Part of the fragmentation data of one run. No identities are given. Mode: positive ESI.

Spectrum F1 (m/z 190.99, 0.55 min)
strong (>30%): 128.0191 190.9885
medium (5-30%): 82.0139 86.9927 100.0243 105.0032 110.0085 118.0348 129.0201 130.0163 145.0344 146.0298 162.9935 168.0500 172.9780 173.9768 176.9800 185.9853
weak (<5%): 134.9985 147.9916

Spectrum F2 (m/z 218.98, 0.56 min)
strong (>30%): 218.9834
medium (5-30%): 190.9884 200.9726
weak (<5%): 84.9596 116.9881 134.9986 162.9935 172.9428 172.9777 182.9615

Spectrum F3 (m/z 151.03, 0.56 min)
strong (>30%): 82.0135 100.0239 110.0081 128.0186
medium (5-30%): 86.9924 105.0028 130.9968

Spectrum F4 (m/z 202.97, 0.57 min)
strong (>30%): 82.0138 100.0241 179.9808 197.9913
medium (5-30%): 118.0347

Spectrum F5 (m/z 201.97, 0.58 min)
strong (>30%): 128.0191 130.0164 178.9469 196.9576
medium (5-30%): 82.0138 84.0112 84.9598 100.0240 102.0219 112.0058 120.0318 129.0204 140.0028 146.0301 147.0102 148.0272 156.0157 160.9361 168.9979 177.9800 178.9785 183.9749 186.9842 187.9830 198.9895 199.9716
weak (<5%): 110.0087 149.0083

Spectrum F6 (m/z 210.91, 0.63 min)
strong (>30%): 82.9449
medium (5-30%): 80.9479 152.0702 179.0806 193.0959 193.1326
weak (<5%): 90.9765

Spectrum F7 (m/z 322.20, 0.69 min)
strong (>30%): 322.2006
medium (5-30%): 80.9479 164.9203
weak (<5%): 82.9449 96.9215 122.0962 123.1039 176.8673 192.1744 194.8777 196.8653 222.8789 304.1906

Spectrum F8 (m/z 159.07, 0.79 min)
strong (>30%): 117.9902 136.0008
medium (5-30%): 90.9765 99.9797
weak (<5%): 141.0066

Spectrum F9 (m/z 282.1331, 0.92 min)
strong (>30%): 282.1334
medium (5-30%): 149.0958 151.0753 178.0859 194.1171 224.0914 236.1273 264.0844
weak (<5%): 94.0648 107.0852 136.0616 152.0705 160.0755 164.0706 166.0859 176.1069 180.0869 191.1063 218.0823 218.1180 222.1126 222.1493 236.0909 240.1229 246.1107 264.1213 264.1626 265.1183

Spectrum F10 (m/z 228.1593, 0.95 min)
strong (>30%): 228.1590
medium (5-30%): 210.1486
weak (<5%): 84.0806 96.0803 100.0754 108.0804 150.0912 164.0699 164.1067 168.1013 168.1380 182.0808 182.1170 192.1387 210.0741 210.1121

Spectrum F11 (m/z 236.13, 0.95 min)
strong (>30%): 159.0651 236.1274
medium (5-30%): 176.1065 218.1175
weak (<5%): 190.0851 190.1221 218.0797

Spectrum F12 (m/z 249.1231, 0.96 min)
strong (>30%): 249.1237
medium (5-30%): 127.0752 231.1131
weak (<5%): 83.0492 119.0856 121.0648 147.1168 178.0859 187.1229 202.0860 203.0813 203.1209 203.1543 204.1009 205.1328 216.0901 231.0761 231.1367 232.0964 232.1334

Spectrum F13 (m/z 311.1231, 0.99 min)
strong (>30%): 293.1127 311.1233
medium (5-30%): 231.1141 247.1088 249.1233 265.1178 275.1018 294.0976
weak (<5%): 86.0963 122.0713 136.0758 203.1173 275.1349 293.0786 293.1505

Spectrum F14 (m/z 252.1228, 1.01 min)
strong (>30%): 252.1228
medium (5-30%): 111.0439 124.0756 234.1119
weak (<5%): 83.0490 136.0615 136.0752 148.0754 162.0908 166.0857 176.1068 177.1144 178.0862 180.1018 188.0707 188.1060 190.0858 190.1221 192.1002 192.1379 193.0971 206.0811 206.1169 208.0965 216.1017 234.0746 234.1500

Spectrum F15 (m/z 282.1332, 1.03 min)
strong (>30%): 282.1334
medium (5-30%): 149.0963 151.0751 178.0859 194.1174 224.0913 236.1279 264.0832 264.1226
weak (<5%): 93.0696 94.0652 107.0854 111.0804 131.0855 132.0804 134.0962 136.0614 160.0759 176.1071 190.1217 191.1060 218.1181 222.1120 236.0904 240.1223 246.0758 246.1316 264.1597

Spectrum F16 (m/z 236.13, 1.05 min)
strong (>30%): 159.0651 236.1277
medium (5-30%): 176.1067 218.1171
weak (<5%): 117.0545 190.0857 190.1222 208.0240 218.0795

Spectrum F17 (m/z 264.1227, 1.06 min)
strong (>30%): 144.0654 264.1233
medium (5-30%): 246.1117
weak (<5%): 134.0813 190.0714 202.1224 204.1022 218.0817 218.1165 228.1027 246.0754 246.1493 247.1077

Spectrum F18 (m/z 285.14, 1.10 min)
strong (>30%): 197.0921 226.1303 241.0818 270.1208
medium (5-30%): 124.0754 147.0802 151.0751 178.0857 179.1060 195.1126 221.0786 225.0889 225.1251 239.1051 239.1396 267.0965 267.1330 268.0811
weak (<5%): 119.0851 123.0802 135.0439 152.0709 165.0543 193.0849 222.0762 223.1081

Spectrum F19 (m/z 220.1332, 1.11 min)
strong (>30%): 220.1324
medium (5-30%): 202.1229
weak (<5%): 80.0262 83.0490 84.0442 85.0647 88.0752 110.0598 111.0434 120.0572 126.0547 126.0906 128.0706 132.1017 152.0702 170.0807 174.0549 174.0913 174.1274 175.0857 176.0822 176.1060 178.0850 188.0905 202.0841

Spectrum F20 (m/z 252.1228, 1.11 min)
strong (>30%): 252.1235
medium (5-30%): 111.0439 124.0756 234.1121
weak (<5%): 83.0492 108.0807 136.0618 162.0911 166.0863 178.0864 188.0712 188.1064 190.0848 190.1232 192.1006 192.1387 206.0798 206.1171 208.0968 216.0661 216.1023 234.0755 234.1500 235.1092

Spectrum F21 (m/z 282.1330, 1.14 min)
strong (>30%): 282.1331
medium (5-30%): 149.0960 151.0753 178.0862 194.1172 224.0915 236.1285 264.0861
weak (<5%): 105.0697 107.0853 126.0547 131.0853 132.0805 134.0961 136.0617 160.0753 164.0706 176.1068 191.1064 218.0817 218.1183 222.1124 236.0907 237.1230 240.1223 246.0750 246.1123 264.1231

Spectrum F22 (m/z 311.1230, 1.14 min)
strong (>30%): 293.1125 311.1232
medium (5-30%): 86.0964 231.1133 247.1066 265.1176 275.1022 294.0972
weak (<5%): 110.0599 122.0710 124.0754 159.0806 161.0963 201.0902 202.0858 203.1189 204.1017 229.0988 233.0913 248.0919 249.1225 257.0902 266.1023 276.0864 293.0760 293.1519

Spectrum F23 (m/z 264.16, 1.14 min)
strong (>30%): 144.0654 264.1591
medium (5-30%): 190.0706 246.1118
weak (<5%): 218.1172 246.0731

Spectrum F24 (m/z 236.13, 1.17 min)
strong (>30%): 159.0650 236.1278
medium (5-30%): 218.1172
weak (<5%): 176.1062 208.0240 218.0802

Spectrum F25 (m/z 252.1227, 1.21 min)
strong (>30%): 252.1227
medium (5-30%): 111.0439 124.0755 234.1117
weak (<5%): 83.0491 108.0805 136.0615 136.0751 148.0757 188.1061 190.0862 192.1008 192.1380 206.0804 206.1166 216.1019 234.0763

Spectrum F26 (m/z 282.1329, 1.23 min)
strong (>30%): 282.1331
medium (5-30%): 149.0961 151.0752 178.0859 194.1173 224.0917 236.1282 264.0866 264.1209
weak (<5%): 105.0697 107.0854 126.0549 131.0854 132.0804 136.0618 152.0707 160.0752 164.0702 176.1060 191.1060 206.0817 218.0818 218.1165 222.1123 236.0938 240.1221 264.1645 265.1171

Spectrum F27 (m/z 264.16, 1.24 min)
strong (>30%): 144.0653 264.1591
medium (5-30%): 190.0707 246.1120

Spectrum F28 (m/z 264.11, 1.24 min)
strong (>30%): 144.0654
medium (5-30%): 190.0708 246.1118

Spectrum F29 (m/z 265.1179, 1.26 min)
strong (>30%): 265.1186
medium (5-30%): 144.0654 145.0689 247.1078
weak (<5%): 131.0853 159.0804 159.1166 177.1031 191.0726 202.0862 203.1181 204.1014 205.0991 205.1220 219.1156 221.1289 229.0981 230.0811 247.0740 247.1431 248.0914

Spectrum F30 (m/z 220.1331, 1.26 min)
strong (>30%): 220.1325
medium (5-30%): 174.1275 202.1225
weak (<5%): 80.0262 88.0753 90.0544 110.0597 120.0573 124.0752 126.0546 128.0701 132.1016 138.0544 148.0755 170.0811 174.0905 176.1059 185.0802 202.0850
